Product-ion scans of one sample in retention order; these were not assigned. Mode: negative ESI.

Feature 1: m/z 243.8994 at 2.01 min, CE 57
243.8995 39
197.9066 17
103.9203 4
61.9883 100

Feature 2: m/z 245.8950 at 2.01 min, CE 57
245.8949 32
199.9019 14
61.9883 100

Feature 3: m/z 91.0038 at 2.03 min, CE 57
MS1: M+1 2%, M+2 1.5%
55.4080 83
53.7714 100
50.8515 99

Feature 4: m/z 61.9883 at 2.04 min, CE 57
61.9883 100

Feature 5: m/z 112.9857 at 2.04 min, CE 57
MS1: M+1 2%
68.9958 100

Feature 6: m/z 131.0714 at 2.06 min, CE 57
131.0715 32
89.1649 22
85.0659 100
70.3667 29
64.8555 25
50.5053 24

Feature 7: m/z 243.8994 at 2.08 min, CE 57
243.8995 51
197.9067 22
103.9202 4
61.9883 100

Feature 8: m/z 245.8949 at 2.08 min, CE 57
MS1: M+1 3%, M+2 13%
245.8949 30
199.9018 14
61.9883 100

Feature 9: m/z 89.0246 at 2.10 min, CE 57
89.0242 100

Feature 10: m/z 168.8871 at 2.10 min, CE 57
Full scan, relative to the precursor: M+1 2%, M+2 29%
122.8942 100
61.9883 21

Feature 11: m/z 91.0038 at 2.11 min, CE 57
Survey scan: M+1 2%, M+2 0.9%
74.0574 72
72.8781 79
69.9626 79
66.0230 77
66.0191 100
64.0294 78
64.0197 89
57.0002 84
52.0641 66

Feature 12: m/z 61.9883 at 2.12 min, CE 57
61.9883 100

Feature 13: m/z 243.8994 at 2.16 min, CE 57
243.8994 34
197.9064 15
103.9203 4
61.9883 100

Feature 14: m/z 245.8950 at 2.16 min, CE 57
245.8950 38
199.9017 15
61.9883 100

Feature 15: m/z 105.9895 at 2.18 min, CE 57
105.9894 13
59.9964 100

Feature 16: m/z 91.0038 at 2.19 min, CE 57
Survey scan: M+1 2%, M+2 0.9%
85.9153 68
82.0306 79
76.9999 100
52.8478 75

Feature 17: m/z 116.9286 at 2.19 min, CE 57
116.9286 100
100.9260 3
99.9259 76
99.0088 4
73.0295 47

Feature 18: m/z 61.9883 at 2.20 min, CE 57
61.9883 100

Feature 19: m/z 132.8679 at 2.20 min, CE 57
132.8679 100
68.7531 1
60.7360 1

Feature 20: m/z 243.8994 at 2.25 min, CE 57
243.8997 35
197.9066 17
103.9202 3
61.9883 100

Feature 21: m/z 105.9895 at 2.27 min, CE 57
105.9893 10
59.9964 100

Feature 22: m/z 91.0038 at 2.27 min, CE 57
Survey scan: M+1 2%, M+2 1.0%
81.9038 76
78.6945 100
72.8394 80

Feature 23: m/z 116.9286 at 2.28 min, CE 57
116.9286 100
100.9259 4
99.9259 70
99.0086 3
73.0295 53

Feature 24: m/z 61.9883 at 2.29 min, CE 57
61.9883 100

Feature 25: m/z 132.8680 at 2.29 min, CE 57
132.8680 100
112.1156 1

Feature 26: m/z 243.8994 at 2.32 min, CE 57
243.8996 45
197.9065 18
151.9139 4
103.9202 4
61.9883 100

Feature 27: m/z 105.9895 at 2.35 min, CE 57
105.9896 10
59.9964 100

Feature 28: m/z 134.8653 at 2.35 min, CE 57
134.8655 100
93.1038 1

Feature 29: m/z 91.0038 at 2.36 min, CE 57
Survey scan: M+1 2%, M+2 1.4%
64.8157 100
56.2875 97
55.9846 90

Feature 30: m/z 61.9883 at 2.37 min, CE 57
61.9883 100

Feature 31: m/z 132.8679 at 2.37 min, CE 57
132.8679 100
68.8683 1
59.2729 1

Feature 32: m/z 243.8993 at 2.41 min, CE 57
243.8998 37
197.9065 18
103.9202 3
61.9883 100

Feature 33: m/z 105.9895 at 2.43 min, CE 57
105.9892 13
59.9964 100

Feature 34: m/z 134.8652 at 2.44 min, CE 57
134.8654 100
87.9367 1

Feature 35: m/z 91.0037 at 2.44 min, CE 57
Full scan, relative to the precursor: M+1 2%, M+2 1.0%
69.9113 92
64.7234 100
61.4939 96
52.3131 88

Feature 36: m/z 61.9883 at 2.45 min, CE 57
61.9883 100

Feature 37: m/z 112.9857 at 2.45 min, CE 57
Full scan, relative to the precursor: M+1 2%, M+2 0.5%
112.9854 4
68.9958 100

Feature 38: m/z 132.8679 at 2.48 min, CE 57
132.8679 100
125.1962 1
99.4578 1
62.6420 1

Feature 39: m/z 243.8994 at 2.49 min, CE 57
243.8997 31
197.9065 15
61.9883 100

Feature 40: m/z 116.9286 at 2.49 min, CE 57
116.9285 100
100.9261 3
99.9259 69
99.0091 6
73.0295 51

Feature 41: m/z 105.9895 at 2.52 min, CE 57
105.9893 15
59.9964 100

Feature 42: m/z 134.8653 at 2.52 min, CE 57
134.8654 100
104.8932 1

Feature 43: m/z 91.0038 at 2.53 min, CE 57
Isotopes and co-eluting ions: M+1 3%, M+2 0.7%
76.9335 98
69.8787 89
68.9677 100
56.9931 90

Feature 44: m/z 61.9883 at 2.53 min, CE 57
61.9883 100

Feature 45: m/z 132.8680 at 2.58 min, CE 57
132.8679 100
123.5346 1
52.6344 1

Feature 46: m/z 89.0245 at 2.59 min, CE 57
89.0245 100

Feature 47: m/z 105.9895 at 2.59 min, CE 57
105.9894 11
93.5691 3
59.9964 100

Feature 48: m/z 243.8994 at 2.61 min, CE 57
243.8996 31
197.9066 12
61.9883 100

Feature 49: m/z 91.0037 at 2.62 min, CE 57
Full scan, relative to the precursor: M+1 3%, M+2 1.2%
78.2427 95
61.6423 92
54.1940 100

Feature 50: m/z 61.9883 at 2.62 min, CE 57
61.9883 100

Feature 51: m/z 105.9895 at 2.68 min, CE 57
105.9894 9
59.9964 100

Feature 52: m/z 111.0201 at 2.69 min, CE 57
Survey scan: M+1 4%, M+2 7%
111.0203 100
85.4053 14
83.0343 15
81.9505 16
50.6381 16

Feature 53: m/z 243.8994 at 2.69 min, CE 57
243.8997 40
197.9068 19
61.9883 100

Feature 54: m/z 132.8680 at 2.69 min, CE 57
132.8680 100
66.7764 1

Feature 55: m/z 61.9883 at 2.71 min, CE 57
61.9883 100

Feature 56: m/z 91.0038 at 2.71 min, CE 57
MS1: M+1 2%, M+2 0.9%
64.0970 95
60.8986 99
55.9518 100

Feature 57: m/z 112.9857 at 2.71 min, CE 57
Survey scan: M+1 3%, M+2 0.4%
112.9856 3
68.9958 100

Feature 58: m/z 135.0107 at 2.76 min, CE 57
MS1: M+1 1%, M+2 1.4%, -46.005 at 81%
83.9828 100
71.9984 73

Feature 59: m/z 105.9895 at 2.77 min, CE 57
105.9895 13
90.0612 4
59.9964 100
53.0983 3

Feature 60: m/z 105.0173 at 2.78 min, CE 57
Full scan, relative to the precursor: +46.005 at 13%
78.4662 7
71.2549 5
59.9964 100

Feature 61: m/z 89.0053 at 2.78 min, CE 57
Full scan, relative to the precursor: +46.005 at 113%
66.7935 100

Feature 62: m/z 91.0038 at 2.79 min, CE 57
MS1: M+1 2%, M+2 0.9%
83.9857 85
82.9177 95
79.9703 87
77.0350 86
74.8782 100
65.0555 72
64.9205 82
60.8874 84

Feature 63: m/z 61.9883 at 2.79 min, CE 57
61.9883 100

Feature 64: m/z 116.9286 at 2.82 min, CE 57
116.9286 100
100.9261 3
99.9259 65
99.0090 6
73.0295 64

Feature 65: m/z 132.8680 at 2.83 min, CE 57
132.8679 100
110.8808 2
60.0877 2
52.0002 2

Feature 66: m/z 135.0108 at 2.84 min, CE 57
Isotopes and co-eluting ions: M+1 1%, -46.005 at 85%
97.0168 91
71.9412 100
69.1032 92

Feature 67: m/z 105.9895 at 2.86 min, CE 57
105.9893 12
81.0665 3
59.9964 100

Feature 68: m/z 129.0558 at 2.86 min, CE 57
99.9255 100

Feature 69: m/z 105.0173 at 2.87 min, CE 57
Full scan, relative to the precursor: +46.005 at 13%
83.9736 8
77.2109 8
68.7434 9
59.9965 100

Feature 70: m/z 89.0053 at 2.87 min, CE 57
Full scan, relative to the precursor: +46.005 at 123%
77.7439 83
75.7883 100

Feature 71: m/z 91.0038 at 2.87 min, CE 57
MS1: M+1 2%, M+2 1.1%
87.7844 73
83.2347 72
66.0467 100
56.7841 80

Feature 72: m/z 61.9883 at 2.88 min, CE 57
61.9883 100

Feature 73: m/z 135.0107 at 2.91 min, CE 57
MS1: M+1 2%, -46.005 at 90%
95.7901 79
93.2573 82
85.8100 91
78.4621 100
67.8360 82
53.1798 72
52.7276 79

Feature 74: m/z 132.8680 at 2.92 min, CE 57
132.8680 100
112.1182 2
81.0515 1
71.9286 2
64.9760 1

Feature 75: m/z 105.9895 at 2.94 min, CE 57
105.9894 14
59.9964 100

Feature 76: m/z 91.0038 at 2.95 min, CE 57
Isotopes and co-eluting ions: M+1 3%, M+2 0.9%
76.9548 95
71.0607 94
69.0643 89
66.9391 86
63.9978 90
63.9512 87
62.9150 87
57.0471 86
55.0578 86
54.9390 100

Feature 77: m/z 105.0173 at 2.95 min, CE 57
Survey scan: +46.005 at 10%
99.7334 7
90.2994 9
74.5346 7
68.8650 8
64.4263 7
59.9964 100
50.7099 7

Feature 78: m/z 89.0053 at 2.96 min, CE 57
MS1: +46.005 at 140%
72.1635 100
68.4714 83
53.5073 84
51.1891 92

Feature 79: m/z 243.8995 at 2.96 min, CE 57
243.8997 32
197.9067 14
151.9149 3
61.9883 100

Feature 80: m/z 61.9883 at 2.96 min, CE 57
61.9883 100

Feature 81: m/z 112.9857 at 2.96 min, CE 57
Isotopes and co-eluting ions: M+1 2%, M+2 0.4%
112.9857 3
68.9958 100

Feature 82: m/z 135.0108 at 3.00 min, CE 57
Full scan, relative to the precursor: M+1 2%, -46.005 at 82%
78.7752 100
51.4005 99

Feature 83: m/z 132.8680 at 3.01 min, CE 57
132.8679 100
73.1173 2

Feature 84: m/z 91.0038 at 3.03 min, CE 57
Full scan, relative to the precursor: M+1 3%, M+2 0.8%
87.3272 73
70.7386 95
62.6361 100
57.4930 74

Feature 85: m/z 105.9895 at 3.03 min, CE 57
105.9893 12
59.9964 100
53.9891 3

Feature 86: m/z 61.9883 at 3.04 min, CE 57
61.9883 100

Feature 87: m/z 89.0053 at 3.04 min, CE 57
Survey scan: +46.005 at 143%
70.1094 100

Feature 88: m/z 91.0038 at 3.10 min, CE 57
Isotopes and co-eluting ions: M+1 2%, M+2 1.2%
83.5019 83
76.2691 100

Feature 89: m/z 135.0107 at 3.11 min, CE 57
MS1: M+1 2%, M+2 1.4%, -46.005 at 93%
82.0278 100

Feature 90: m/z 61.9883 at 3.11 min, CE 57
61.9883 100

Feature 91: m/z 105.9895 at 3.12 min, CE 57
105.9893 10
77.1185 4
61.4322 3
59.9964 100
50.9484 4

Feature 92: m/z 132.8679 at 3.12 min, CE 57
132.8679 100
120.3112 1
115.7791 2
104.0252 2
75.2163 1
57.4571 2
56.3511 1
53.7898 1

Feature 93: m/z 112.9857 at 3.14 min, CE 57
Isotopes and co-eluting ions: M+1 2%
112.9856 4
68.9958 100

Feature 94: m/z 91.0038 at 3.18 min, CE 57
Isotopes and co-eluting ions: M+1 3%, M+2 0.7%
80.9156 100
80.4716 89
64.3817 89

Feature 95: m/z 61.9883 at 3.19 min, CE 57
61.9883 100

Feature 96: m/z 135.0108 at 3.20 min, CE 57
107.4527 87
86.8821 100
65.8355 100
64.2411 77

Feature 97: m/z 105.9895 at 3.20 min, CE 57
105.9895 11
60.9710 3
59.9964 100

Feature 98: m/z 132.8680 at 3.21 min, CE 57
132.8680 100
79.9188 2

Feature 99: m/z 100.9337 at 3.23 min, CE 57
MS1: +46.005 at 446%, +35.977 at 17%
100.9610 17
100.9459 13
100.9261 6
100.9044 4
99.9259 100

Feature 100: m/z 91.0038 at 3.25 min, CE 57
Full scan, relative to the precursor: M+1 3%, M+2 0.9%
85.6578 93
83.4666 100
51.7317 99

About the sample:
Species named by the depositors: Eggerthella lenta
Instrument: Thermo Q Exactive HF hybrid Orbitrap
Sample: time: 56; strain: 2243; material: Bacterial culture supernatant
Study: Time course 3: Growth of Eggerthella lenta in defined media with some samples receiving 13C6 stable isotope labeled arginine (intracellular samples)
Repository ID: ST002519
